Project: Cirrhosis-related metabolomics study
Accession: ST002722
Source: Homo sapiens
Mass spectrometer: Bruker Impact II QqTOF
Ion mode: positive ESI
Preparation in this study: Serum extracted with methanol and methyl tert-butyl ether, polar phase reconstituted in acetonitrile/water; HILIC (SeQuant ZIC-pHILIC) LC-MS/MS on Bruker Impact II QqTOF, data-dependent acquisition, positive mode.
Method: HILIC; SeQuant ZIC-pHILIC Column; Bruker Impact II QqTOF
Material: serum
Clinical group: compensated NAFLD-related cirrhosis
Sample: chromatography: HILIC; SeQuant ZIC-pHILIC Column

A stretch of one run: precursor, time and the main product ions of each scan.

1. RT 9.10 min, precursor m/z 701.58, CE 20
++++ >60%: [184.08]
++ 5-25%: [701.57]
+ <5%: [185.08]

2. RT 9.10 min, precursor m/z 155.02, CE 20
++++ >60%: [70.07]
+++ 25-60%: [98.99 / 116.08]

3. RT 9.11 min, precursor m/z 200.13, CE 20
++++ >60%: [85.03]
+++ 25-60%: [200.13]

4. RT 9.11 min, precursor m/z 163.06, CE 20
++++ >60%: [120.09]
+++ 25-60%: [103.06]
+ <5%: [79.06 / 91.06 / 93.07 / 107.05 / 131.05]

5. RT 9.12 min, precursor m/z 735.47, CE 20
++++ >60%: [184.08]
+++ 25-60%: [116.08 / 524.38]

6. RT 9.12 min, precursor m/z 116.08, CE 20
++++ >60%: [70.07]
++ 5-25%: [116.08]
+ <5%: [71.07]

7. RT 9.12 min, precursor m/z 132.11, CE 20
++++ >60%: [86.10]
++ 5-25%: [87.10]

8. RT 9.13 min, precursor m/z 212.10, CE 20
++++ >60%: [212.10]
++ 5-25%: [72.08 / 90.10 / 123.02 / 168.07]
+ <5%: [88.08]

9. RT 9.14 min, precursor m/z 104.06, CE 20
++++ >60%: [77.04]

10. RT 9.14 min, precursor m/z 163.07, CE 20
++++ >60%: [120.09]
+++ 25-60%: [103.06]
+ <5%: [79.06 / 91.06 / 93.07 / 107.05 / 131.05]

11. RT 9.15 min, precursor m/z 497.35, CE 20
++++ >60%: [104.11 / 184.08]
+++ 25-60%: [497.35]
++ 5-25%: [86.10 / 105.11 / 185.08 / 478.34]
+ <5%: [258.12 / 313.28 / 479.34]

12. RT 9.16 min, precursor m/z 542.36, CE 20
++++ >60%: [132.11]
++ 5-25%: [86.10 / 133.11 / 542.36]

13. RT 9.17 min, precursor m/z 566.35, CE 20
++++ >60%: [132.11]
++ 5-25%: [86.10 / 116.08 / 130.09 / 133.11 / 337.28 / 417.25 / 566.35]

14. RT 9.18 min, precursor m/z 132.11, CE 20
++++ >60%: [86.10]
++ 5-25%: [87.10]
+ <5%: [84.08]

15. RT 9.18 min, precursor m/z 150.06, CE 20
++++ >60%: [104.06]
+++ 25-60%: [74.03 / 102.06 / 133.04]
++ 5-25%: [74.06 / 84.05 / 87.03 / 106.05 / 150.06]
+ <5%: [75.03 / 85.03 / 103.06 / 105.04 / 105.06 / 134.04 / 135.03]

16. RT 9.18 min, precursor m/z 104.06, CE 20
++++ >60%: [103.06]

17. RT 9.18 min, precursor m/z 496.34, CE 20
++++ >60%: [496.35]
+++ 25-60%: [104.11 / 184.08]
++ 5-25%: [130.09 / 478.34]
+ <5%: [86.10 / 105.11 / 125.00 / 132.11 / 185.08 / 258.12 / 313.28 / 479.34]

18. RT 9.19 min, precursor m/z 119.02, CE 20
++++ >60%: [71.07 / 103.06]
+++ 25-60%: [70.07 / 91.06 / 105.05]
++ 5-25%: [77.01 / 77.04 / 93.07 / 95.05 / 104.06 / 117.08]

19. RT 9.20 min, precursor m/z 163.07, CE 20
++++ >60%: [120.09]
+++ 25-60%: [103.06]
+ <5%: [79.06 / 91.06 / 93.07 / 107.05 / 131.05]

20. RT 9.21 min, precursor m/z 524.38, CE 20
++++ >60%: [524.38]
+++ 25-60%: [104.11 / 184.08]
++ 5-25%: [522.36]
+ <5%: [86.10 / 105.12 / 116.08 / 130.09 / 132.11 / 185.08 / 258.12 / 341.31 / 506.37 / 507.37]

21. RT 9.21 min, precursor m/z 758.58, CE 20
++++ >60%: [184.08 / 758.58]
+ <5%: [185.08]

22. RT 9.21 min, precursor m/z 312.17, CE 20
++++ >60%: [132.11]
+++ 25-60%: [86.10]
++ 5-25%: [130.09 / 133.11]
+ <5%: [87.10 / 150.06]

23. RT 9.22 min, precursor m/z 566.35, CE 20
++++ >60%: [132.11]
++ 5-25%: [86.10 / 130.09 / 133.11 / 417.25 / 566.35]

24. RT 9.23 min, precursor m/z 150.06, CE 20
++++ >60%: [104.06]
+++ 25-60%: [102.06 / 133.04]
++ 5-25%: [74.03 / 74.06 / 84.05 / 87.03 / 150.06]
+ <5%: [85.03 / 105.06 / 106.05 / 134.04]

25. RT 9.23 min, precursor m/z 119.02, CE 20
++++ >60%: [71.07 / 103.06]
+++ 25-60%: [73.03 / 77.01]
++ 5-25%: [70.07 / 74.99 / 77.04 / 91.06 / 93.07 / 95.05 / 104.06 / 105.05 / 119.02]

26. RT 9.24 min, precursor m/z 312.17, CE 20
++++ >60%: [132.11]
+++ 25-60%: [86.10]
++ 5-25%: [130.09 / 133.11]
+ <5%: [87.10]

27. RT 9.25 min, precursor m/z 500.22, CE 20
++++ >60%: [130.09 / 132.11]
++ 5-25%: [86.10 / 104.11 / 131.09 / 184.08 / 497.35 / 498.35 / 500.22]
+ <5%: [105.11 / 133.11 / 185.08 / 498.20]

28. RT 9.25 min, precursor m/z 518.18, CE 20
++++ >60%: [150.06]
++ 5-25%: [104.06 / 104.11 / 133.04 / 148.10 / 151.07 / 184.08]
+ <5%: [132.11 / 152.06 / 518.18]

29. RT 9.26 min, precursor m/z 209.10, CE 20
++++ >60%: [72.08 / 90.10 / 94.07 / 123.02]
+++ 25-60%: [74.03 / 118.07 / 120.05 / 136.08 / 146.07 / 168.08]
++ 5-25%: [88.08 / 150.06 / 174.06 / 192.07]

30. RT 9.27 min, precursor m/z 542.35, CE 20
++++ >60%: [132.11]
++ 5-25%: [86.10 / 130.09 / 133.11 / 542.36]

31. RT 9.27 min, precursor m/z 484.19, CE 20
++++ >60%: [116.08]
+++ 25-60%: [104.11 / 482.37]
++ 5-25%: [130.09 / 184.08]

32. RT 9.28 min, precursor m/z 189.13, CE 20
++++ >60%: [86.10]
+++ 25-60%: [84.08 / 126.10 / 132.11]
+ <5%: [85.09 / 87.10 / 127.10 / 130.09]

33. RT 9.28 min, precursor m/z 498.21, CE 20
++++ >60%: [496.35]
+++ 25-60%: [104.11 / 130.09 / 132.11 / 184.08]
++ 5-25%: [86.10 / 478.34]
+ <5%: [105.11 / 131.09 / 185.08 / 498.35]

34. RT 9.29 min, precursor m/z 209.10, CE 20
++++ >60%: [72.08 / 90.10 / 94.07 / 123.02 / 146.07]
+++ 25-60%: [74.03 / 118.07 / 120.05 / 136.08 / 168.08 / 192.07]
++ 5-25%: [88.08 / 99.01 / 132.05 / 150.06 / 174.06]

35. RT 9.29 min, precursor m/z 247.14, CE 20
++++ >60%: [116.07]
+++ 25-60%: [70.07]
++ 5-25%: [84.09 / 86.10 / 88.04 / 117.08 / 130.09 / 132.11]

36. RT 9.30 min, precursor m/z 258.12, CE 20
++++ >60%: [130.09]
+++ 25-60%: [84.08]
++ 5-25%: [86.10 / 104.11]
+ <5%: [125.00 / 184.08 / 258.12]

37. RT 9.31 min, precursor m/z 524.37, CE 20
++++ >60%: [524.38]
+++ 25-60%: [104.11 / 184.08]
++ 5-25%: [522.36]
+ <5%: [86.10 / 105.11 / 130.09 / 132.11 / 185.08 / 258.12 / 341.31 / 506.37 / 507.37]

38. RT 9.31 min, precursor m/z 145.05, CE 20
++++ >60%: [74.03]

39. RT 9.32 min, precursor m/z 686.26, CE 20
++++ >60%: [130.09 / 184.08]
+++ 25-60%: [132.11]
++ 5-25%: [686.25]

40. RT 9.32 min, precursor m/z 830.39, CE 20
++++ >60%: [132.11 / 698.79 / 699.30]
+++ 25-60%: [130.09]

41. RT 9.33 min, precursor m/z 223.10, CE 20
++++ >60%: [85.03 / 97.03 / 144.07]

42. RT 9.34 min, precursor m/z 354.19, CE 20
++++ >60%: [130.09 / 223.10]
++ 5-25%: [84.08 / 85.03 / 86.10 / 97.03 / 103.05 / 131.09 / 132.11 / 144.07 / 150.06 / 162.08 / 205.09 / 225.10]
+ <5%: [224.10]

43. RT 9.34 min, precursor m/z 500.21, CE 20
++++ >60%: [132.11]
+++ 25-60%: [130.09]
++ 5-25%: [86.10 / 104.11 / 105.11 / 133.11 / 184.08 / 497.35 / 498.35 / 500.22]
+ <5%: [131.09 / 185.08 / 498.21]

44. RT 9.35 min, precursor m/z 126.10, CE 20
++++ >60%: [84.08]

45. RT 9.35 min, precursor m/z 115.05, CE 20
++++ >60%: [70.07]
++ 5-25%: [72.08]
+ <5%: [68.05 / 71.07]

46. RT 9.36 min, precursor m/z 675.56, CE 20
++++ >60%: [184.08]
+++ 25-60%: [675.55]

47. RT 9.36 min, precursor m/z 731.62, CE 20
++++ >60%: [184.08]
+++ 25-60%: [729.60 / 731.61]
++ 5-25%: [185.08]

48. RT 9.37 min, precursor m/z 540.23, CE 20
++++ >60%: [132.11]
+++ 25-60%: [130.09]
++ 5-25%: [86.10 / 231.08 / 249.09 / 393.14 / 411.15]

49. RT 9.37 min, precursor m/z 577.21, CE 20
++++ >60%: [209.10]
++ 5-25%: [192.07]

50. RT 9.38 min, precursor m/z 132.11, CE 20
++++ >60%: [86.10]
++ 5-25%: [69.07 / 87.10]
+ <5%: [84.08]

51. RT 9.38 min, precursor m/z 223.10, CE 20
++++ >60%: [97.03 / 144.07]
+++ 25-60%: [85.03 / 127.04]
